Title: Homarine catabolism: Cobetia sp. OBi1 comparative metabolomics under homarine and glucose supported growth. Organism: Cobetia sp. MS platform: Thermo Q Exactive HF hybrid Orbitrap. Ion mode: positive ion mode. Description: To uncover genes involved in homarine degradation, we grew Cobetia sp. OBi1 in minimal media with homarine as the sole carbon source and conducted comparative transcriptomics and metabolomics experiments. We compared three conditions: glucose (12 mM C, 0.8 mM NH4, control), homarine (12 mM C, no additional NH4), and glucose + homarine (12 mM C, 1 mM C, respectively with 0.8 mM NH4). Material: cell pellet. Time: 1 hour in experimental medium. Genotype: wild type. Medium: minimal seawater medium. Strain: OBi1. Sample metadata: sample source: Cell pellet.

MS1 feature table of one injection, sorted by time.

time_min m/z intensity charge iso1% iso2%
9.13 722.016 3.2e4 - - -
9.13 183.996 1.6e4 - - -
9.13 233.112 1.4e4 - - -
9.13 741.098 1.3e4 - - -
9.13 166.098 1.0e4 - - -
9.13 732.000 9.5e3 - - -
9.13 555.535 8.2e3 - - -
9.15 218.102 8.4e4 - - -
9.15 122.097 6.4e4 - - -
9.15 288.087 6.3e4 - - -
9.15 156.045 5.0e4 - - -
9.15 123.044 4.5e4 - - -
9.15 110.035 4.0e4 - - -
9.15 875.073 3.8e4 - - -
9.15 95.050 2.8e4 - - -
9.15 116.144 2.2e4 - - -
9.15 93.045 2.1e4 - - -
9.15 147.044 2.1e4 - - -
9.15 716.563 1.9e4 - - -
9.15 194.010 1.6e4 - - -
9.15 342.152 1.4e4 - - -
9.15 113.026 1.3e4 - - -
9.15 309.552 1.3e4 - - -
9.15 554.536 1.2e4 - - -
9.15 117.102 1.0e4 - - -
9.15 183.169 1.0e4 - - -
9.15 186.185 1.0e4 - - -
9.16 153.041 9.7e4 - - -
9.16 135.030 9.2e4 - - -
9.16 165.055 8.5e4 - - -
9.16 153.054 5.3e4 - - -
9.16 447.052 5.3e4 - - -
9.16 143.154 4.0e4 - - -
9.16 119.049 3.6e4 - - -
9.16 388.117 2.7e4 - - -
9.16 397.045 1.9e4 - - -
9.16 227.005 1.6e4 - - -
9.16 815.079 1.5e4 - - -
9.16 95.019 1.0e4 - - -
9.18 60.058 6.8e4 - - -
9.18 270.148 2.8e4 - - -
9.18 173.092 2.2e4 - - -
9.18 177.087 1.4e4 - - -
9.18 169.093 1.4e4 - - -
9.20 181.999 1.1e4 - - -
9.21 873.075 6.3e4 - - -
9.21 449.050 1.5e4 - - -
9.21 452.046 1.2e4 - - -
9.23 550.562 2.2e4 - - -
9.23 710.571 1.8e4 - - -
9.23 314.544 1.7e4 - - -
9.24 874.073 6.1e4 - - -
9.24 91.055 4.7e4 - - -
9.24 67.042 1.7e4 - - -
9.26 609.057 5.5e4 - - -
9.26 135.048 2.7e4 - - -
9.26 93.022 2.5e4 - - -
9.28 551.561 4.4e4 - - -
9.29 232.044 4.5e4 - - -
9.29 230.047 3.6e4 - - -
9.31 337.051 7.0e4 - - -
9.31 94.046 4.1e4 - - -
9.32 445.055 9.6e4 - - -
9.32 419.552 9.0e4 - - -
9.32 365.551 7.9e4 - - -
9.32 503.052 5.5e4 - - -
9.32 555.555 4.7e4 - - -
9.34 389.056 9.6e4 - - -
9.34 720.056 8.2e4 - - -
9.34 608.059 6.4e4 - - -
9.35 417.555 8.2e4 - - -
9.41 102.128 7.8e4 - - -
9.43 660.062 9.2e4 - - -
9.49 450.048 8.6e4 - - -
9.55 289.041 9.1e4 - - -
9.56 660.066 8.9e4 - - -
9.59 603.066 7.0e4 - - -
9.59 105.091 6.7e4 - - -
9.61 551.561 7.6e4 - - -
9.61 366.549 6.5e4 - - -
9.63 662.061 8.3e4 - - -
9.63 232.044 6.8e4 - - -
9.64 417.555 8.2e4 - - -
9.64 718.023 7.1e4 - - -
9.64 870.079 6.3e4 - - -
9.64 68.187 3.2e4 - - -
9.66 819.073 9.7e4 - - -
9.66 442.060 9.4e4 - - -
9.66 341.045 7.1e4 - - -
9.66 230.047 6.7e4 - - -
9.66 365.550 6.2e4 - - -
9.66 449.050 4.9e4 - - -
9.66 610.056 2.9e4 - - -
9.67 871.079 9.9e4 1 78 80
9.67 392.052 9.8e4 - - -
9.67 420.550 8.7e4 - - -
9.67 817.075 7.3e4 - - -
9.67 711.569 7.0e4 - - -
9.67 554.557 6.9e4 - - -
9.67 720.019 6.8e4 - - -
